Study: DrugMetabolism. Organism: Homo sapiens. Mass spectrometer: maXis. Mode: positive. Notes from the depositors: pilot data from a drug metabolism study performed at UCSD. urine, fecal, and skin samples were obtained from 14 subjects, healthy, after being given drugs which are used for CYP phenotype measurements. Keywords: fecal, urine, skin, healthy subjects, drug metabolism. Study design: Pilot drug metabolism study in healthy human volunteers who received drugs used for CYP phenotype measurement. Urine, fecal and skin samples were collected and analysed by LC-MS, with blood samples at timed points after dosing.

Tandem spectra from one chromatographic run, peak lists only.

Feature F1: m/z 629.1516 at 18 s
Medium (5-30%) | 315.080 338.066 629.155
Strong (above 30% of base peak) | 337.062

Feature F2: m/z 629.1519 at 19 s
Medium (5-30%) | 315.081 338.064 629.151
Strong (above 30% of base peak) | 337.062

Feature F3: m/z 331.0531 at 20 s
Weak (below 5%) | 239.787 243.091 251.043
Medium (5-30%) | 185.027 195.047 225.055 269.044 287.058 305.066
Strong (above 30% of base peak) | 331.053

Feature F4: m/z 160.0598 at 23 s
Medium (5-30%) | 86.059 88.037 114.053
Strong (above 30% of base peak) | 132.065 160.062

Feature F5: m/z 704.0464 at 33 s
Medium (5-30%) | 207.002 315.040 315.085 382.836 406.965 601.996 641.811 645.018 668.939
Strong (above 30% of base peak) | 644.014

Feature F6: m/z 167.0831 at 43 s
Medium (5-30%) | 121.084 131.050
Strong (above 30% of base peak) | 120.081

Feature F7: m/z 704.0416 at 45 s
Medium (5-30%) | 232.984 369.243 504.941 510.225 516.924 643.930 643.960 645.031 648.046
Strong (above 30% of base peak) | 644.011

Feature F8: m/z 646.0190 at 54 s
Weak (below 5%) | 487.951 496.949
Medium (5-30%) | 452.718 644.071
Strong (above 30% of base peak) | 644.010

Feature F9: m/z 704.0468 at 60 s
Weak (below 5%) | 233.102 453.783 479.949
Medium (5-30%) | 643.942 645.011
Strong (above 30% of base peak) | 644.007

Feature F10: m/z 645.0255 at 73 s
Strong (above 30% of base peak) | 83.017 478.867 489.895

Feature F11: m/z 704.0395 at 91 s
Weak (below 5%) | 216.918 557.993 643.911
Medium (5-30%) | 80.948 600.860 602.031 645.023 648.470 697.991
Strong (above 30% of base peak) | 644.010

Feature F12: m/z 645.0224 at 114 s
Medium (5-30%) | 406.984 414.926 418.984 488.489 494.968 563.841 565.800 578.801
Strong (above 30% of base peak) | 471.935 645.024

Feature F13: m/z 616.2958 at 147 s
Strong (above 30% of base peak) | 229.919 270.991 311.948 315.001 331.949 351.962 393.976 442.747 540.027 558.018

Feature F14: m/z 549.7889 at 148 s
Weak (below 5%) | 116.070
Medium (5-30%) | 123.835 159.090 217.006 324.157 414.025 435.186 448.810 520.522
Strong (above 30% of base peak) | 549.790

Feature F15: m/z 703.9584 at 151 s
Medium (5-30%) | 121.031 173.128 201.123 211.042 274.100 275.100 450.933 498.263 645.020
Strong (above 30% of base peak) | 644.009

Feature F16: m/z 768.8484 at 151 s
Medium (5-30%) | 203.070 274.101 441.035 445.251 465.010 645.329 646.307 713.267 766.224
Strong (above 30% of base peak) | 768.842

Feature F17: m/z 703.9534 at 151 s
Weak (below 5%) | 91.039 368.003 656.008
Medium (5-30%) | 173.130 228.131 327.025 569.973 644.974 645.014
Strong (above 30% of base peak) | 644.008

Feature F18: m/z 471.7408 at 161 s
Medium (5-30%) | 237.031 296.155 324.146 383.259 397.181 397.682 398.204 435.183
Strong (above 30% of base peak) | 86.097 132.101

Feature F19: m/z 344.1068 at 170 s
Medium (5-30%) | 82.945 121.087 136.071 149.073 151.105 168.104 199.063 300.903
Strong (above 30% of base peak) | 198.058 344.109

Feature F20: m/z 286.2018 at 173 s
Weak (below 5%) | 116.985 202.990 225.019
Medium (5-30%) | 85.029 163.075 184.174 227.130 228.134 279.893
Strong (above 30% of base peak) | 286.204

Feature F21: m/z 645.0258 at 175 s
Strong (above 30% of base peak) | 164.933 422.957 518.074 523.278 564.989 574.777 601.735 642.334 643.338 645.025

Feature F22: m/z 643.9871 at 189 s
Strong (above 30% of base peak) | 211.150 364.790 431.303 463.167 471.077 556.416 559.097 562.946 569.806 636.429

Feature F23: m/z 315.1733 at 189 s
Strong (above 30% of base peak) | 166.939 175.150 194.861 208.921 265.054 267.998 292.962 302.952 313.146

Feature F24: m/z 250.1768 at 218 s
Strong (above 30% of base peak) | 115.113 135.003 135.100 176.026 218.869

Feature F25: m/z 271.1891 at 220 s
Medium (5-30%) | 206.030 219.102 225.189 252.094 252.874 253.188 257.193
Strong (above 30% of base peak) | 271.187

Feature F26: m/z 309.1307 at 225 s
Medium (5-30%) | 258.862 263.928 305.782 307.196
Strong (above 30% of base peak) | 309.131

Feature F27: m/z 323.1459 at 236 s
Medium (5-30%) | 121.065 160.948 188.913 215.887 230.865 240.870 251.133 290.254 321.271
Strong (above 30% of base peak) | 323.147

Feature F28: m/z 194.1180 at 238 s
Weak (below 5%) | 143.925 151.064 172.978 188.966
Medium (5-30%) | 91.109 166.088 179.102
Strong (above 30% of base peak) | 194.118

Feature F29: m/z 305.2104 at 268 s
Medium (5-30%) | 174.900 212.964 220.910 222.902 244.873 265.165 280.905 292.914 299.906
Strong (above 30% of base peak) | 305.207

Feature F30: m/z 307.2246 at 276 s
Medium (5-30%) | 179.805 218.870 233.890 250.944 272.887 275.894 290.886 304.873 305.210
Strong (above 30% of base peak) | 307.225
